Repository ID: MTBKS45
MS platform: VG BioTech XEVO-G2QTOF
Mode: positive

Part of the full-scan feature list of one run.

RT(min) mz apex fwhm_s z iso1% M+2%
4.24 207.066 8.8e4 3 1 14 2
4.24 323.077 3.3e3 3 1 19 -
4.24 1075.160 1.2e3 3 - - -
4.24 719.116 9.5e2 1 1 30 -
4.24 681.162 9.0e2 2 1 36 -
4.25 175.040 5.5e3 3 - - -
4.25 1182.311 1.1e3 2 - - -
4.25 225.077 5.7e3 3 1 14 -
4.25 182.191 1.1e3 3 - - -
4.25 698.194 1.2e3 2 - - -
4.25 340.079 5.4e3 4 - - -
4.25 679.150 1.1e3 3 - - -
4.25 735.086 8.7e2 3 - - -
4.25 331.117 8.6e2 4 - - -
4.25 341.086 3.0e3 3 - - -
4.25 1181.300 1.5e3 4 - - -
4.25 649.132 8.2e2 4 1 23 -
4.25 176.043 7.4e2 3 1 15 -
4.26 358.114 1.5e3 3 - - -
4.26 649.124 7.4e2 1 1 25 -
4.26 647.125 7.5e3 8 - - -
4.26 517.134 1.5e3 5 1 41 13
4.27 648.127 2.9e3 6 - - -
4.27 719.124 8.8e2 2 - - -
4.27 383.112 1.1e3 2 - - -
4.27 1182.300 7.5e2 1 - - -
4.28 457.109 7.0e2 1 - - -
4.28 469.182 2.1e3 3 1 30 -
4.28 239.092 1.8e3 2 1 14 -
4.29 436.180 9.0e2 2 - - -
4.30 335.160 8.4e2 4 1 21 -
4.31 209.068 7.4e2 1 - - -
4.31 339.071 8.5e2 3 - - -
4.32 735.081 1.1e3 2 - - -
4.32 359.115 8.0e2 2 1 27 -
4.32 353.171 7.0e2 2 - - -
4.32 379.043 3.9e3 3 - - -
4.32 363.069 8.0e2 3 - - -
4.32 325.056 1.8e3 8 1 16 -
4.33 358.113 4.3e3 3 - - -
4.33 435.024 1.2e3 3 - - -
4.33 386.144 1.0e3 3 - - -
4.34 209.071 9.3e2 3 - - -
4.40 186.957 7.9e2 5 - - -
4.41 114.037 1.1e3 3 - - -
4.42 217.108 7.8e2 3 - - -
4.42 178.036 1.5e3 3 - - -
4.43 648.124 7.1e2 3 1 27 -
4.45 335.064 7.9e2 3 - - -
4.47 207.139 1.1e3 3 1 21 -
4.48 191.144 8.9e2 2 - - -
4.59 207.067 7.2e2 2 - - -
4.62 237.113 7.3e2 2 - - -
4.62 186.957 8.2e2 16 - - -
4.63 191.144 1.5e3 2 - - -
4.63 209.155 1.3e3 3 1 23 -
4.64 133.101 9.1e2 2 - - -
4.66 647.127 7.0e2 4 - - -
4.66 575.183 1.0e3 1 - - -
4.67 465.097 1.2e3 3 - - -
4.68 575.177 2.3e3 2 1 36 -
4.69 222.099 9.2e2 3 - - -
4.70 207.139 9.1e2 3 - - -
4.70 192.067 8.7e2 1 - - -
4.71 575.172 8.9e2 1 - - -
4.93 369.119 3.3e3 3 - - -
4.93 207.066 1.1e3 2 - - -
4.96 202.126 1.2e3 2 - - -
5.04 457.208 7.6e2 2 - - -
5.04 439.198 8.5e2 2 1 23 -
5.04 191.144 1.6e3 3 - - -
5.11 619.277 9.7e2 3 1 37 -
5.21 191.143 7.1e2 2 - - -
5.21 112.018 8.2e2 2 - - -
5.30 398.167 8.5e2 3 - - -
5.31 236.115 2.2e3 3 1 17 -
5.46 179.107 9.9e2 2 - - -
5.46 189.093 6.9e2 3 - - -
5.46 161.096 1.2e3 2 - - -
5.47 544.211 9.4e2 3 - - -
5.47 133.101 7.0e2 1 1 11 -
5.47 526.200 7.0e2 1 - - -
5.48 421.186 7.2e2 3 1 40 -
5.48 581.162 7.1e2 2 - - -
5.48 543.207 2.9e3 3 - - -
5.48 525.197 2.7e3 3 - - -
5.48 191.143 2.6e3 3 - - -
5.57 559.201 9.1e2 3 - - -
5.62 130.967 7.4e2 10 - - -
5.66 191.143 7.4e2 2 - - -
6.39 158.962 3.4e3 180 - - -
6.50 141.959 6.9e2 2 - - -
6.55 130.967 8.2e2 2 - - -
6.62 186.957 1.4e3 46 - - -
6.82 112.019 7.8e2 1 - - -
7.08 228.196 7.3e2 2 - - -
7.10 182.987 6.8e2 4 - - -
7.12 228.197 7.0e2 3 - - -
7.32 214.090 1.6e3 4 - - -
7.37 130.966 7.2e2 8 - - -
7.44 288.294 7.7e2 1 1 18 -
7.47 288.290 1.1e3 4 - - -
8.04 110.021 1.7e3 3 - - -
8.21 184.986 7.6e2 5 - - -
8.27 182.986 6.9e2 4 - - -
8.62 182.986 8.1e2 0 1 11 -
8.67 219.175 1.4e3 5 - - -
8.70 110.020 2.3e3 87 - - -
8.71 111.521 7.1e2 1 - - -
8.87 184.986 8.2e2 13 - - -
8.92 184.987 8.0e2 3 - - -
8.94 184.985 7.5e2 1 - - -
9.01 354.286 1.3e3 4 - - -
9.03 186.957 8.2e2 2 - - -
9.07 186.958 7.6e2 1 - - -
9.10 186.956 9.5e2 4 - - -
9.16 186.957 8.5e2 5 - - -
9.43 200.202 2.3e3 4 - - -
9.68 158.962 1.0e3 20 - - -
9.80 204.139 1.3e3 3 1 12 -
10.04 111.521 9.4e2 7 - - -
10.17 223.989 7.0e2 2 - - -
10.18 139.988 8.4e2 2 - - -
10.24 259.192 9.3e2 3 - - -
10.25 129.054 7.1e2 2 - - -
10.26 223.990 9.6e2 7 - - -
10.26 186.983 7.4e2 2 - - -
10.38 223.992 8.7e2 1 - - -
10.39 111.521 9.7e2 4 - - -
10.40 195.994 7.1e2 3 - - -
10.41 317.115 8.0e2 2 - - -
10.42 279.160 9.5e2 2 - - -
10.42 149.024 4.2e3 3 1 12 -
10.43 205.086 7.4e2 3 - - -
10.45 112.518 7.6e2 2 - - -
10.47 186.983 8.4e2 5 - - -
10.53 112.018 4.3e3 36 - - -
10.58 139.989 7.2e2 1 - - -
10.64 113.017 7.6e2 4 - - -
10.64 182.963 1.3e3 14 - - -
10.65 111.020 8.4e3 58 - - -
10.65 223.990 1.9e3 9 - - -
10.65 111.521 1.4e3 9 - - -
10.65 186.982 8.2e2 7 1 16 -
10.66 139.988 9.9e2 8 - - -
10.66 184.986 1.8e3 18 - - -
10.67 195.994 8.5e2 18 - - -
10.73 223.988 9.1e2 1 - - -
10.74 223.990 9.0e2 3 - - -
10.86 353.271 1.0e3 1 - - -
10.89 639.281 1.4e3 3 1 55 -
10.89 570.598 1.0e3 1 - - -
10.90 692.619 9.6e2 1 - - -
10.90 111.117 1.5e3 2 - - -
10.90 403.231 1.2e3 2 - - -
10.91 199.171 1.9e3 2 - - -
10.91 199.169 1.8e3 1 1 18 -
10.91 329.160 8.5e2 2 - - -
10.92 598.628 2.2e3 2 1 40 18
10.94 607.255 3.3e3 2 1 46 12
10.95 627.662 7.6e2 1 - - -
10.96 626.660 1.3e3 2 - - -
10.96 149.024 2.2e3 10 - - -
10.97 644.496 1.0e3 2 - - -
10.97 338.342 8.9e2 4 1 26 -
10.97 279.094 1.1e3 10 - - -
10.98 245.230 9.5e2 1 - - -
10.98 600.467 1.1e3 2 1 27 -
10.98 282.275 7.0e2 1 - - -
10.98 556.437 9.2e2 1 - - -
10.98 280.264 1.0e4 1 1 20 -
10.98 171.149 1.4e3 7 - - -
10.99 263.238 4.0e3 1 1 22 -
10.99 391.286 7.1e2 6 1 35 -
10.99 245.227 1.2e3 1 1 22 -
10.99 196.064 7.5e2 4 - - -
10.99 556.441 1.9e3 2 1 23 -
10.99 249.207 6.9e2 4 - - -
10.99 599.410 1.3e3 1 - - -
11.00 181.123 1.6e3 2 - - -
11.00 512.415 1.9e3 2 1 40 -
11.00 615.401 8.6e2 3 1 53 -
11.00 251.048 8.2e2 1 - - -
11.01 363.318 1.3e3 1 - - -
11.01 468.391 1.9e3 2 1 29 -
11.01 424.364 1.5e3 2 - - -
11.01 468.388 2.0e3 1 - - -
11.01 407.334 1.2e3 1 1 18 -
11.01 363.312 2.1e3 1 - - -
11.01 407.339 1.1e3 1 - - -
11.02 319.285 1.7e3 2 1 21 -
11.02 746.563 9.4e2 5 - - -
11.02 512.421 8.3e2 1 - - -
11.02 171.149 1.2e3 4 - - -
11.02 170.097 1.0e3 6 - - -
11.03 438.380 1.2e3 3 1 37 -
11.03 703.539 8.6e2 3 - - -
11.03 354.286 8.0e2 6 - - -
11.03 101.071 1.5e3 9 1 8 -
11.03 702.536 1.8e3 4 - - -
